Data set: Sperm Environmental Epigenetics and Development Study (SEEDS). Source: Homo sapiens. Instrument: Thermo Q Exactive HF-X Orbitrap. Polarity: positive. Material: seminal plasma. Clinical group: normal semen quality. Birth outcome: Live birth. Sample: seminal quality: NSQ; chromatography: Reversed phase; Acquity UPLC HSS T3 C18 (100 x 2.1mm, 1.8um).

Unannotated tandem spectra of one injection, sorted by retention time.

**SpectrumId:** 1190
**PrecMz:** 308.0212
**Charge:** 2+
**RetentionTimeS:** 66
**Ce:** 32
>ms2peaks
  115.9942	5
  125.0006	11
  129.0183	16
  134.0049	10
  135.0021	15
  139.0029	8
  140.9855	6
  144.0074	14
  147.0287	6
  147.9920	19
  149.9892	6
  156.9941	18
  158.9953	8
  167.0101	13
  170.9944	4
  175.0237	8
  179.9998	78
  180.5018	9
  181.9974	19
  186.9915	7
  189.0051	56
  189.5064	6
  191.0023	5
  203.0017	4
  212.0078	100
  212.5093	13
  230.9806	5
  248.9915	8
$$$$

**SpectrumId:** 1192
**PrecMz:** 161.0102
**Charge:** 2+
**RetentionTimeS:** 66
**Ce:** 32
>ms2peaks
  50.6470	4
  55.0180	4
  57.0342	6
  68.9973	7
  69.0337	8
  81.1289	4
  83.0072	10
  89.0078	6
  92.9918	6
  97.0284	19
  99.0086	10
  101.0235	100
  101.9971	12
  111.0071	15
  113.0233	31
  115.0398	13
  119.0338	11
  124.9925	6
  125.0234	11
  129.0193	18
  143.0339	64
  150.2317	4
$$$$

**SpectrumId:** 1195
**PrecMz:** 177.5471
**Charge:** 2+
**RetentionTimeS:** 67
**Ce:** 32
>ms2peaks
  68.9970	4
  69.5023	2
  71.0129	4
  71.0494	3
  73.0290	6
  85.0113	5
  85.0286	3
  86.9900	6
  88.0210	3
  89.0426	3
  97.0289	5
  111.0077	6
  113.0115	5
  129.0192	9
  130.0231	3
  131.0221	16
  132.0657	4
  136.0382	4
  136.0620	100
  137.0651	6
  139.0035	8
  141.0072	19
  159.0171	4
  159.9450	3
  240.1907	3
  259.6739	3
$$$$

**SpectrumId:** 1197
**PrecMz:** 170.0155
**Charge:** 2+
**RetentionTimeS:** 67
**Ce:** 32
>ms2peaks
  68.9974	10
  101.9975	4
  111.0078	47
  115.0061	2
  124.0596	4
  125.0225	6
  127.0398	4
  129.0032	3
  138.0081	6
  139.0027	100
  141.0546	5
  153.0201	4
  153.0562	14
  157.0138	11
  165.0075	2
$$$$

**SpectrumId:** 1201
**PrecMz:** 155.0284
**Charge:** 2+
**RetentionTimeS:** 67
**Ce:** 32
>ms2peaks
  67.0540	33
  81.0700	32
  86.0599	44
  109.0400	57
  109.1013	28
  110.0716	100
  127.0293	32
  137.0739	30
  138.0187	31
  138.0551	29
  141.1576	25
$$$$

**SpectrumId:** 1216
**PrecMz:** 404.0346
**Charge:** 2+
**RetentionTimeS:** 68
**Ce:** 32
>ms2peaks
  124.9979	2
  129.0187	9
  134.0048	4
  135.0023	5
  139.0033	3
  144.0083	6
  147.0310	6
  147.9925	5
  149.9898	3
  156.9940	10
  158.9947	4
  167.0104	5
  175.0234	7
  180.0000	28
  180.5014	3
  181.9969	5
  186.9933	3
  189.0050	22
  189.5077	2
  191.0029	2
  203.0005	3
  212.0079	100
  212.5095	10
  248.9930	5
  318.9992	2
  423.0069	5
$$$$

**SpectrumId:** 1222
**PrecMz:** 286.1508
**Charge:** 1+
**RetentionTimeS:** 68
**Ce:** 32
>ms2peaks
  60.0447	3
  70.0291	7
  70.0651	19
  84.0448	18
  84.0812	9
  88.0392	20
  99.0556	5
  106.0505	5
  110.0720	8
  112.0872	7
  115.0872	6
  116.0710	17
  127.0874	6
  129.0668	4
  129.1021	4
  153.0651	3
  154.0622	9
  155.0821	4
  157.0606	14
  158.0933	5
  175.1193	6
  181.0618	10
  191.9736	5
  227.1031	10
  252.1007	6
  268.0943	7
  269.1256	7
  286.1531	100
$$$$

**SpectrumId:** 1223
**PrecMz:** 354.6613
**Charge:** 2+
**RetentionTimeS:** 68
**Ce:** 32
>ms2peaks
  60.0446	100
  70.0651	15
  74.0601	30
  84.0445	59
  102.0548	52
  116.0702	27
  129.0659	44
  129.1020	13
  147.0768	73
  158.0929	21
  175.0721	39
  175.1199	52
  231.0461	41
  233.0461	49
  235.0570	40
  258.1063	13
  258.6253	54
  287.1388	11
  291.0270	49
  293.1326	61
  293.6374	16
  304.1612	57
  336.6507	49
  337.1487	13
  433.2020	47
  534.2525	52
  535.2504	11
  621.2810	15
$$$$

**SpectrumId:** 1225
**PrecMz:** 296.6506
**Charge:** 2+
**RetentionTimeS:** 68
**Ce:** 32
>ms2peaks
  70.0293	2
  72.0809	13
  73.0470	3
  84.0809	6
  88.0395	5
  127.0869	7
  129.1024	38
  133.0607	6
  136.0759	22
  142.0863	8
  152.0717	2
  169.0962	4
  187.1079	53
  188.1110	4
  198.1237	3
  215.1024	5
  216.1344	14
  225.0437	3
  265.0200	7
  266.9993	4
  279.1003	2
  279.1287	2
  281.0514	24
  283.0304	12
  291.1659	3
  299.0617	100
  378.1981	23
  379.2038	3
$$$$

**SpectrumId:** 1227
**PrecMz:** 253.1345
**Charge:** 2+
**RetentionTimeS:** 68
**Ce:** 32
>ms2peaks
  61.0399	100
  72.0809	7
  84.0806	4
  88.0392	4
  110.0714	2
  127.0875	4
  129.1025	25
  142.0866	4
  152.0709	3
  187.1079	22
  188.1125	2
  204.1351	2
  216.1342	7
  235.6162	4
  291.1666	12
$$$$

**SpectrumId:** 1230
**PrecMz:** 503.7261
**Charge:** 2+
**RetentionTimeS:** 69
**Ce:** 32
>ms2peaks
  84.0443	100
  84.0811	47
  88.0399	18
  101.0713	53
  102.0550	25
  106.0496	65
  129.0674	20
  129.1025	66
  129.6352	12
  145.0611	18
  146.6740	13
  148.8163	15
  162.6009	13
  176.5715	13
  186.0872	21
  199.0719	30
  217.0842	45
  226.0838	22
  252.1024	13
  273.1201	16
  274.1032	26
  450.1984	22
  482.2271	18
  485.6869	15
  494.7196	17
  495.2207	17
  611.2733	16
$$$$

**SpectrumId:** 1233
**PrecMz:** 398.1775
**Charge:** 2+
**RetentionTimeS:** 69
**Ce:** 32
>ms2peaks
  60.0447	71
  70.0290	8
  70.0655	11
  74.0602	12
  84.0446	25
  102.0551	60
  112.0881	8
  115.0868	8
  116.0712	21
  129.0660	43
  143.0826	7
  147.0766	100
  157.0613	24
  158.0918	17
  171.0766	14
  175.0724	55
  175.1199	42
  244.0941	11
  293.1347	20
  302.1414	28
  304.1624	36
  336.6498	11
  380.1674	14
  389.1671	9
  433.2068	24
  534.2567	24
  621.2859	43
  622.2882	10
$$$$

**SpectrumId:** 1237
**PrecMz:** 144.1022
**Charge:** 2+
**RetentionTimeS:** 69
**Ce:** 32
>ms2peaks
  56.0497	7
  57.0337	6
  60.0555	6
  69.0335	6
  70.0002	4
  70.0651	16
  71.0493	22
  81.0334	8
  83.0127	6
  84.0444	12
  85.0283	7
  86.0966	18
  97.0283	6
  98.0602	85
  98.0964	41
  99.0441	100
  101.0236	15
  102.0269	15
  102.0549	13
  116.0419	6
  116.0711	12
  120.0373	7
  126.0267	7
  126.0545	10
  127.0390	35
  144.1023	30
  158.0933	4
  175.1192	16
$$$$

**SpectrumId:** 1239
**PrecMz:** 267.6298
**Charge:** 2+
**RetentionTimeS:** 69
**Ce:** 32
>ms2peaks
  70.0289	2
  74.0601	10
  75.0639	2
  76.0394	100
  84.0445	13
  84.0809	2
  88.0394	39
  110.0706	3
  112.0497	2
  153.0657	3
  157.0609	31
  175.1180	2
  181.0609	18
  182.9765	3
  221.1033	2
  223.0111	3
  248.9889	3
  249.0974	2
  304.1606	3
  433.2058	2
$$$$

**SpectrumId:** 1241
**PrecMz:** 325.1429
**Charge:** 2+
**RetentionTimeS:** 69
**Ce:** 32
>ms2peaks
  70.0293	7
  70.0652	11
  74.0603	17
  84.0441	35
  88.0395	32
  97.0286	100
  102.0552	10
  110.0719	11
  112.0881	8
  115.0864	8
  116.0709	15
  126.0559	21
  144.0657	59
  158.0925	15
  167.0810	8
  175.1198	44
  189.0876	44
  213.0870	9
  217.0819	17
  231.0979	7
  241.0833	8
  258.6183	8
  286.1480	11
  293.1404	11
  304.1596	44
  316.1399	22
  415.1914	17
  433.2043	60
$$$$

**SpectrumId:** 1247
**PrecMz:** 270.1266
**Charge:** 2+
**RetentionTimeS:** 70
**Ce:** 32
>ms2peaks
  84.0810	10
  87.0558	3
  91.0543	9
  119.0493	17
  129.1024	36
  133.0607	2
  136.0759	100
  137.0793	7
  147.0443	5
  198.1241	10
  209.0919	3
  226.1186	15
  227.1089	2
  244.1292	16
  261.1563	4
  262.1377	3
  270.1293	2
  358.1742	4
  359.1573	4
  376.1833	16
  377.1865	2
$$$$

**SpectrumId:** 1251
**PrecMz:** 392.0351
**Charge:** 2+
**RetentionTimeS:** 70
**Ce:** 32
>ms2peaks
  60.0446	10
  69.9339	8
  70.9418	8
  87.9447	16
  88.9524	14
  103.9395	11
  105.9553	9
  129.0179	11
  129.9551	8
  130.9629	11
  143.9710	19
  147.9664	9
  149.0235	14
  159.9657	35
  169.0358	33
  171.9650	12
  179.9998	29
  181.9964	7
  185.9449	8
  189.0053	25
  193.0807	7
  205.0834	8
  212.0076	100
  212.5100	11
  248.9931	9
  327.9703	9
  405.0007	6
  423.0112	8
$$$$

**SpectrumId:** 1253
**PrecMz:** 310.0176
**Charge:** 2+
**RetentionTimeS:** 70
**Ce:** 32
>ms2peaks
  72.0809	46
  84.0809	30
  118.0864	100
  129.0183	8
  129.1024	12
  136.0024	6
  136.9987	4
  146.0043	5
  147.0285	3
  147.1133	6
  149.9883	7
  158.9943	9
  160.9906	3
  169.0066	4
  180.5010	4
  181.0026	6
  181.5016	8
  181.9962	28
  182.4983	5
  183.9926	6
  190.0081	3
  190.5058	5
  191.0021	20
  213.0094	7
  213.5097	11
  214.0045	34
  214.5055	6
  293.1501	4
$$$$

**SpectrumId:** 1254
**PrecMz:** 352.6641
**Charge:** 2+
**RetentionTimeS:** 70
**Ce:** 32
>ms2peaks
  70.0651	2
  74.0056	3
  84.0445	29
  110.0708	2
  120.0115	17
  122.0272	19
  129.1024	5
  148.0061	7
  151.9838	5
  153.9995	8
  169.0616	5
  177.9996	11
  181.0611	3
  199.0714	5
  213.0324	3
  215.0478	6
  231.0437	100
  232.0469	9
  233.0593	73
  234.0618	8
  241.0308	10
  243.0254	9
  260.0894	2
  289.0311	51
  290.0354	7
  306.0584	6
  334.0528	3
  445.2376	4
$$$$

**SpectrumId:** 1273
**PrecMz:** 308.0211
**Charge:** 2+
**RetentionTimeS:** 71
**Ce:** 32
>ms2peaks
  115.9955	5
  125.0005	12
  129.0182	18
  134.0051	6
  135.0027	15
  139.0028	9
  140.9869	7
  144.0070	15
  147.0301	5
  147.9919	17
  149.9897	5
  156.9939	16
  158.9953	10
  166.0034	5
  167.0099	14
  168.0003	4
  175.0246	7
  179.9998	77
  180.5019	8
  181.9968	17
  186.9921	8
  189.0052	58
  189.5074	7
  191.0044	7
  212.0078	100
  212.5087	16
  230.9828	6
  248.9936	7
$$$$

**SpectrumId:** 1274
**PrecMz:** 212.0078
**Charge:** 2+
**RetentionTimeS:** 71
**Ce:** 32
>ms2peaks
  80.0021	11
  89.0076	8
  92.9916	16
  101.9969	25
  111.0025	11
  115.9944	15
  122.0121	9
  125.0004	38
  134.0050	58
  135.0022	52
  137.0000	10
  140.9860	20
  144.0074	44
  147.9919	67
  149.9893	16
  156.9972	93
  157.4995	9
  158.9953	38
  166.0030	9
  166.9656	11
  168.0001	12
  170.9935	12
  179.9998	100
  180.5020	11
  181.9969	11
  184.9764	10
  189.0051	16
  248.9916	19
$$$$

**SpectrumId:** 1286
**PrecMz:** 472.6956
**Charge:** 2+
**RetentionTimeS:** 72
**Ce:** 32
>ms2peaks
  70.0652	7
  102.0551	3
  112.0872	6
  115.0861	3
  153.0659	2
  166.1139	5
  171.0760	3
  175.1192	11
  200.1038	2
  230.6357	4
  280.0897	9
  331.2206	3
  345.6822	2
  400.1874	4
  406.1901	2
  408.7017	35
  409.2031	10
  414.7018	14
  415.2025	6
  423.7072	100
  424.2085	31
  443.2326	3
  472.6949	7
$$$$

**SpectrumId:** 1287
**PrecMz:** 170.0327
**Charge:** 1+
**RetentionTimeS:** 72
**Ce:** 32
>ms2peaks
  98.0348	6
  111.0077	4
  126.0304	8
  127.0333	27
  139.0027	10
  141.0410	22
  142.0436	100
  152.0093	7
  152.0323	4
  153.0121	58
$$$$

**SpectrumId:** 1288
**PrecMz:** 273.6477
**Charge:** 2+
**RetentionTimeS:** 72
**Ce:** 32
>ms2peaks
  72.0809	31
  83.0609	4
  84.0447	4
  84.0810	14
  88.0393	20
  121.0289	9
  127.0869	17
  129.1023	52
  142.0860	16
  152.0714	7
  158.0824	7
  167.0354	6
  169.0972	8
  179.0349	4
  187.1080	100
  188.1107	7
  197.0463	5
  204.1350	12
  215.1039	7
  221.1267	11
  222.1238	4
  235.1270	4
  239.1511	19
  240.1337	18
  256.1334	8
  314.1822	24
  315.1666	37
  332.1928	14
$$$$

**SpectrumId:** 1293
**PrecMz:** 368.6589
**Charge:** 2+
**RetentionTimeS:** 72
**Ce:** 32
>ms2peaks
  60.0447	100
  70.0291	8
  70.0653	11
  74.0600	11
  84.0445	12
  102.0548	9
  105.0660	19
  115.0505	14
  116.0709	14
  156.0773	11
  157.0607	14
  158.0923	15
  171.0766	11
  175.1194	48
  185.0566	11
  203.0665	23
  279.6283	11
  304.1645	43
  307.6253	24
  316.1388	9
  325.1440	9
  350.6495	12
  359.6544	19
  360.1588	8
  368.6600	19
  433.2039	37
  534.2513	29
  649.2770	14
$$$$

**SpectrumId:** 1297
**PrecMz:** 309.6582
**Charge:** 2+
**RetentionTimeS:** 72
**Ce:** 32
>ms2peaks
  72.0809	45
  84.0808	19
  118.0863	99
  129.0183	34
  134.0047	16
  135.0027	16
  136.0033	14
  144.0075	16
  145.0087	13
  147.0294	14
  147.9911	12
  148.9945	15
  156.9972	13
  157.9972	13
  158.9935	21
  179.9998	42
  180.5017	21
  181.0015	71
  181.9961	47
  189.0051	28
  189.5060	17
  190.0072	48
  191.0024	25
  212.0079	32
  212.5097	26
  213.0097	100
  213.5117	15
  214.0048	52
$$$$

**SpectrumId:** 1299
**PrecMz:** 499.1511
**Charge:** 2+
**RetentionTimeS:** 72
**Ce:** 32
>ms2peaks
  70.0651	45
  86.0712	22
  87.0792	33
  99.0550	19
  110.0712	19
  112.0876	49
  119.0690	26
  129.1011	15
  175.1185	25
  218.5724	15
  313.1146	16
  367.0327	15
  383.6315	18
  398.1313	14
  404.6358	20
  413.1444	100
  413.6445	49
  417.6375	25
  426.1498	68
  426.6523	23
  435.1573	86
  435.6605	31
  450.1588	21
  450.6658	22
  462.9059	26
  475.1343	19
  484.1385	18
  695.2157	23
$$$$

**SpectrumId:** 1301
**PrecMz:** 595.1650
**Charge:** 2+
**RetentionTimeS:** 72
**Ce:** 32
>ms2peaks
  87.0791	24
  112.0870	24
  150.9618	12
  169.0372	13
  197.6318	13
  203.6738	12
  413.1504	59
  413.6430	23
  426.1543	30
  435.1548	100
  435.6570	27
  441.1560	21
  442.1539	14
  450.1607	33
  450.6696	17
  462.1303	22
  475.1432	30
  483.1357	37
  484.1455	56
  484.6530	31
  499.1485	39
  499.6500	25
  695.1918	16
$$$$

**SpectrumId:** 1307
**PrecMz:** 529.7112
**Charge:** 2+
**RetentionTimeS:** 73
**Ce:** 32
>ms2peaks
  110.0712	36
  126.0556	12
  138.0566	7
  141.0671	9
  159.0772	35
  175.1208	11
  187.0738	10
  204.0872	16
  215.0149	6
  253.0938	16
  262.1517	6
  265.1284	6
  293.1266	11
  302.7861	6
  321.6533	15
  379.1645	23
  379.6666	11
  390.2135	16
  396.8882	7
  436.6786	35
  437.1756	13
  472.1963	16
  472.7007	11
  505.2361	12
  520.7095	7
  521.2134	9
  529.7144	100
  642.2833	13
$$$$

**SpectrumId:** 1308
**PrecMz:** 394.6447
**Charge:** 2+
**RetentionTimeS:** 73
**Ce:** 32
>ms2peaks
  55.9347	19
  60.0447	50
  71.9296	25
  72.9373	37
  89.9400	80
  90.9480	34
  102.9478	25
  105.9351	39
  118.9431	18
  129.9714	21
  131.9509	60
  132.9585	37
  143.9506	55
  143.9870	18
  145.9663	86
  149.9610	25
  161.9612	100
  173.9613	62
  175.1188	25
  187.9404	81
  205.9512	24
  213.9917	18
  304.1627	21
  329.9662	25
  345.6564	89
  346.1575	23
  347.9777	21
  631.2672	21
$$$$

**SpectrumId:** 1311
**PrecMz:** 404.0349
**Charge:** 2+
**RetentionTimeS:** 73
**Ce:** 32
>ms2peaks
  124.9916	2
  129.0182	9
  134.0053	5
  135.0026	5
  136.0755	4
  139.0028	3
  143.0038	2
  144.0075	8
  147.0292	3
  147.9927	6
  156.9945	10
  158.9971	3
  167.0102	6
  168.0015	2
  175.0229	6
  180.0001	34
  181.9981	7
  186.9907	3
  189.0055	24
  189.5081	3
  191.0041	4
  205.0028	2
  212.0079	100
  212.5109	11
  248.9952	3
  423.0101	4
$$$$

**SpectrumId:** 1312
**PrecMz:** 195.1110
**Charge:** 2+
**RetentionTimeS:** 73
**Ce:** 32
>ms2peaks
  55.0546	4
  60.0559	9
  70.0289	3
  70.0653	9
  72.0809	12
  84.0445	10
  85.0395	3
  88.0394	20
  98.0237	5
  99.0917	9
  110.0238	8
  116.0707	11
  127.0868	26
  129.0183	8
  130.0975	5
  131.0231	10
  139.0027	4
  141.0077	6
  142.0880	4
  152.0708	34
  153.0737	2
  157.0131	2
  158.0927	8
  159.0178	4
  175.1192	100
  176.1215	6
  187.1081	13
  274.1875	11
$$$$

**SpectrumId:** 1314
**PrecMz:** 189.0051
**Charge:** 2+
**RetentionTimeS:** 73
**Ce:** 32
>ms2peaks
  68.9969	2
  72.0809	6
  80.0018	2
  89.0075	4
  92.9919	5
  101.9970	11
  111.0078	16
  116.0708	6
  117.0740	5
  118.0755	13
  124.9984	5
  134.0049	8
  135.0024	4
  135.9929	3
  139.0028	100
  140.9859	5
  143.0341	2
  144.0077	3
  147.9921	12
  153.0187	3
  157.0163	21
  158.9969	6
  171.0284	3
  184.9772	4
$$$$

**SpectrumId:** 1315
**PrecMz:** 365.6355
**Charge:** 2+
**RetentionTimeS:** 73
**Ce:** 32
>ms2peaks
  70.0288	100
  74.0233	21
  74.0600	47
  84.0446	49
  88.0392	19
  102.0553	29
  110.0716	94
  120.0657	84
  126.0553	58
  130.0494	13
  138.0547	91
  168.0652	44
  186.0755	38
  204.0866	55
  213.0864	13
  225.0994	16
  231.0991	13
  236.0693	12
  250.5918	13
  253.0923	77
  334.1175	24
  339.1096	17
  348.1139	31
  350.1101	14
  356.6304	23
  357.1222	44
  368.1217	20
  483.1476	24
$$$$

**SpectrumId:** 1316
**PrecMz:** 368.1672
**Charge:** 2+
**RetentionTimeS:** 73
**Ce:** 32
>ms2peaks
  60.0447	100
  70.0652	11
  74.0599	10
  84.0449	10
  102.0553	11
  105.0661	22
  115.0505	8
  116.0709	11
  157.0624	12
  158.0927	12
  171.0760	12
  175.1192	45
  185.0572	8
  189.0869	9
  200.0544	9
  203.0662	31
  279.6304	15
  304.1664	44
  307.6243	29
  316.1356	13
  325.1436	10
  350.6465	13
  359.6562	28
  415.1927	11
  433.2043	47
  534.2521	37
  614.2466	10
  649.2786	21
$$$$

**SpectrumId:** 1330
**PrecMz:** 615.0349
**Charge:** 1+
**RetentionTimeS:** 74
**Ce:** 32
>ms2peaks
  56.9652	10
  84.9593	22
  98.9755	30
  115.0063	7
  116.9857	7
  124.9913	83
  140.9854	12
  143.0019	60
  158.9955	10
  161.0127	15
  168.9799	22
  186.9914	52
  205.0020	51
  211.0267	12
  223.0125	14
  230.9814	15
  248.9918	87
  255.0145	7
  256.9961	7
  267.0060	26
  299.0056	11
  317.0186	30
  318.9943	14
  342.9950	6
  361.0097	15
  386.9885	10
  404.9977	93
  423.0081	100
$$$$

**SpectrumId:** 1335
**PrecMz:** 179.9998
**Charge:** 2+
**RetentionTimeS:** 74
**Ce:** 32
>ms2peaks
  56.9651	8
  68.9973	4
  80.0021	4
  83.9869	4
  89.0071	14
  92.9917	24
  98.0123	5
  101.9969	100
  102.4987	5
  111.0022	57
  115.0069	5
  115.9949	7
  125.0006	22
  134.0049	21
  135.9916	9
  140.9856	9
  143.0022	7
  144.9807	5
  147.9921	16
  152.0721	3
  156.9965	5
  158.9967	14
  162.0690	4
  162.9917	3
  166.9665	4
  177.0066	8
  184.9760	22
  202.9865	19
$$$$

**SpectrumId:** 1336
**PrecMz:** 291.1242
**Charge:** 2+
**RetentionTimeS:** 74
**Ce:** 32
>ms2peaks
  70.0292	3
  72.0813	3
  74.0238	8
  88.0394	69
  98.9845	8
  111.0087	4
  116.0342	17
  116.0708	2
  127.0867	8
  129.0184	76
  130.0500	39
  134.0449	100
  139.0029	30
  147.0289	52
  152.0710	12
  157.0132	34
  158.0450	30
  165.1006	13
  175.0240	51
  175.1191	47
  176.1230	3
  177.5930	16
  178.0941	3
  187.1072	13
  193.0342	9
  195.1110	17
  195.6139	3
  274.1878	7
$$$$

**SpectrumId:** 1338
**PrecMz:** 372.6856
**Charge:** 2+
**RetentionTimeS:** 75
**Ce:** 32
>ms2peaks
  70.0289	6
  70.0655	4
  84.0445	26
  84.0808	20
  87.0556	5
  88.0394	7
  110.0722	5
  112.0875	4
  129.0184	3
  129.1024	9
  130.0856	6
  139.0499	3
  147.1128	7
  175.1187	4
  181.0612	12
  199.0723	4
  227.0667	4
  251.1446	4
  259.6564	6
  276.1679	4
  303.2153	3
  350.8535	2
  355.1765	3
  363.6801	5
  364.1747	5
  372.6857	100
  404.2638	5
  501.2809	2
$$$$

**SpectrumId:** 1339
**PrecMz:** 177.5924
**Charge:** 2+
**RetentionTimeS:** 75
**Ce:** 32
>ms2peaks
  55.0546	20
  60.0558	22
  68.9972	10
  70.0653	28
  71.0015	5
  80.0130	7
  85.0282	5
  88.0216	4
  95.0132	7
  98.0238	36
  110.0238	63
  111.0082	18
  113.0121	11
  116.0705	26
  117.0074	6
  129.0184	29
  130.0216	7
  130.0979	14
  131.0232	40
  139.0026	24
  141.0071	49
  152.0708	76
  153.0745	6
  157.0132	5
  158.0912	12
  159.0185	11
  175.1192	100
  201.0977	4
$$$$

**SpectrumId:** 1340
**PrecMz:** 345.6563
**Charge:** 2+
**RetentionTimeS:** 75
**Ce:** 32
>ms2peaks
  60.0447	100
  70.0292	6
  70.0655	14
  84.0445	16
  102.0550	21
  111.0079	7
  112.0874	8
  115.0870	8
  116.0708	12
  123.0559	6
  153.0663	15
  158.0925	14
  171.0768	28
  175.1193	38
  181.0615	16
  199.0727	11
  213.0885	6
  241.0813	22
  286.1517	7
  304.1623	36
  307.1339	9
  330.6516	11
  336.6521	11
  345.6559	52
  415.1946	12
  433.2072	32
  631.2714	27
  632.2731	6
$$$$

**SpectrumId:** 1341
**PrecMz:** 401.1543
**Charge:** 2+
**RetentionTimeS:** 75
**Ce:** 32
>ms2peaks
  60.0559	8
  70.0653	47
  84.0443	16
  110.0715	24
  112.0870	33
  113.0710	17
  115.0867	30
  116.0706	30
  120.0657	12
  130.0981	8
  158.0926	74
  175.1191	100
  181.0605	11
  199.1197	15
  201.0984	30
  212.1032	10
  213.0865	7
  214.0704	7
  215.0138	6
  227.0656	9
  231.0983	7
  244.1408	21
  253.0937	10
  255.1082	8
  272.1359	27
  273.1184	9
  341.1432	11
  384.1483	15
$$$$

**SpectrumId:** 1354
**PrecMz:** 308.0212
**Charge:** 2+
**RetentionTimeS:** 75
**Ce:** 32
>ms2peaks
  115.9954	5
  124.9981	9
  129.0181	14
  134.0047	7
  135.0025	12
  139.0025	8
  140.9859	6
  144.0076	14
  147.0291	5
  147.9920	17
  156.9943	17
  158.9956	7
  167.0107	11
  168.9812	4
  175.0253	7
  180.0000	66
  180.0360	3
  180.5017	7
  181.9970	15
  186.9921	6
  189.0051	56
  189.5072	5
  191.0038	6
  203.0029	4
  212.0079	100
  212.5080	14
  230.9824	7
  248.9918	7
$$$$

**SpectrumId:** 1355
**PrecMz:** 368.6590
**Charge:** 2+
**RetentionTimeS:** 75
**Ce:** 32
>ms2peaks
  60.0447	100
  70.0288	9
  70.0657	12
  74.0598	10
  84.0443	12
  102.0549	9
  105.0660	23
  112.0868	8
  115.0498	9
  116.0705	12
  157.0614	11
  158.0933	15
  171.0755	11
  175.1192	43
  203.0661	22
  279.6268	12
  304.1651	40
  307.6246	21
  316.1344	8
  325.1414	9
  350.6489	9
  359.6526	21
  368.6606	21
  433.2042	41
  434.2075	8
  534.2507	34
  614.2341	9
  649.2767	20
$$$$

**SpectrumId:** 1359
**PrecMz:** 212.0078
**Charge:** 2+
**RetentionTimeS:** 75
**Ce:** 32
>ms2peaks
  80.0021	11
  89.0071	8
  92.9916	18
  101.9969	24
  111.0018	9
  115.9945	14
  122.0128	11
  125.0005	39
  134.0049	47
  135.0022	47
  136.9997	10
  140.9857	20
  144.0076	40
  147.9918	66
  149.9895	13
  156.9972	87
  157.4994	9
  158.9954	34
  166.0027	10
  166.9657	10
  167.9976	9
  170.9946	11
  179.9998	100
  180.5014	13
  181.9973	11
  189.0053	16
  230.9818	10
  248.9927	17
$$$$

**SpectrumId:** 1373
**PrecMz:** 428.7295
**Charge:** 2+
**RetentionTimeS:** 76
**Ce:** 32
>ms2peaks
  84.0810	28
  86.0965	46
  110.0715	95
  129.1023	60
  156.9979	23
  182.9770	37
  204.9988	13
  223.0084	50
  225.0247	29
  241.0166	11
  248.9879	33
  251.0034	27
  266.1616	12
  266.9969	19
  269.0143	21
  276.9829	12
  294.9932	31
  320.9718	28
  338.9831	29
  340.9947	11
  356.9907	11
  364.9633	21
  366.9777	32
  367.2025	11
  376.2088	39
  382.9730	13
  384.9883	64
  428.7297	100
$$$$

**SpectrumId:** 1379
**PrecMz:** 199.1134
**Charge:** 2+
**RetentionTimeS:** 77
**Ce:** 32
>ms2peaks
  69.0698	18
  74.0964	27
  84.0443	16
  86.0965	100
  88.0392	9
  100.0751	14
  110.0718	29
  129.0652	8
  132.9778	9
  135.0265	47
  136.0615	8
  139.0209	15
  139.0493	7
  153.0373	24
  156.0766	27
  157.0718	26
  158.9734	8
  163.0866	19
  176.0820	9
  181.0689	65
  181.0979	9
  216.9913	11
  220.1173	18
  221.1042	24
  248.1135	24
  249.0978	38
  266.1232	9
  267.1109	20
$$$$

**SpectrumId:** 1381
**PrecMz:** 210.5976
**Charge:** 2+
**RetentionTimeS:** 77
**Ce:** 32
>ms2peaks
  56.0498	28
  58.0655	8
  74.0602	52
  84.0446	17
  110.0715	48
  111.0746	2
  129.0183	25
  136.0541	2
  136.0752	11
  139.0028	9
  147.0277	13
  156.0470	3
  156.0771	100
  157.0134	10
  157.0804	7
  165.0661	2
  166.0615	5
  175.0240	16
  176.0268	2
  228.1114	5
  273.1356	4
  284.1026	4
  299.1140	6
  301.1286	20
  302.1243	4
  319.1393	22
  320.1402	4
  345.1224	4
$$$$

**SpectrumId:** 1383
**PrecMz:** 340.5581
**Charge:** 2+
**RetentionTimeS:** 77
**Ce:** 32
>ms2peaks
  84.0445	100
  98.9752	11
  124.9911	33
  129.0661	22
  130.0498	45
  143.0016	24
  147.0764	10
  157.5355	19
  161.0130	9
  168.9803	10
  186.9912	26
  195.0763	13
  205.0023	25
  212.5376	17
  213.0862	11
  220.0267	32
  222.0370	40
  223.0713	20
  240.0983	15
  241.0805	62
  244.5451	80
  245.0449	11
  248.9925	36
  258.1093	59
  267.0004	11
  317.0168	8
  404.9984	22
  423.0086	15
$$$$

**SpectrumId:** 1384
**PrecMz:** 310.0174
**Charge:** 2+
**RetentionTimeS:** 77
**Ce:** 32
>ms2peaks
  72.0810	47
  84.0447	8
  84.0809	9
  89.9401	8
  118.0865	100
  129.0174	20
  136.0023	10
  136.9991	8
  139.0033	10
  146.0046	12
  147.0299	8
  149.9883	13
  157.0147	11
  158.9934	24
  161.9618	8
  169.0075	16
  181.0027	11
  181.5034	12
  181.9957	61
  183.9937	9
  190.5076	12
  191.0027	47
  191.5051	9
  213.0095	11
  213.5116	25
  214.0044	84
  214.5059	12
  252.9865	9
$$$$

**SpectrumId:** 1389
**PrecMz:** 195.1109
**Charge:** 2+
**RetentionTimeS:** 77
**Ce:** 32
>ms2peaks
  70.0651	5
  82.0656	4
  84.0445	100
  84.0806	9
  88.0398	9
  89.0600	5
  110.9757	6
  122.0602	5
  122.9186	4
  125.0710	45
  127.0859	9
  128.9856	19
  129.0181	20
  131.0225	26
  138.0673	7
  139.0036	8
  141.0071	15
  148.8243	5
  149.0709	5
  149.1099	6
  152.0704	9
  153.0662	14
  159.0188	12
  167.0800	22
  175.1189	32
  176.9788	5
  178.0934	5
  230.4080	5
$$$$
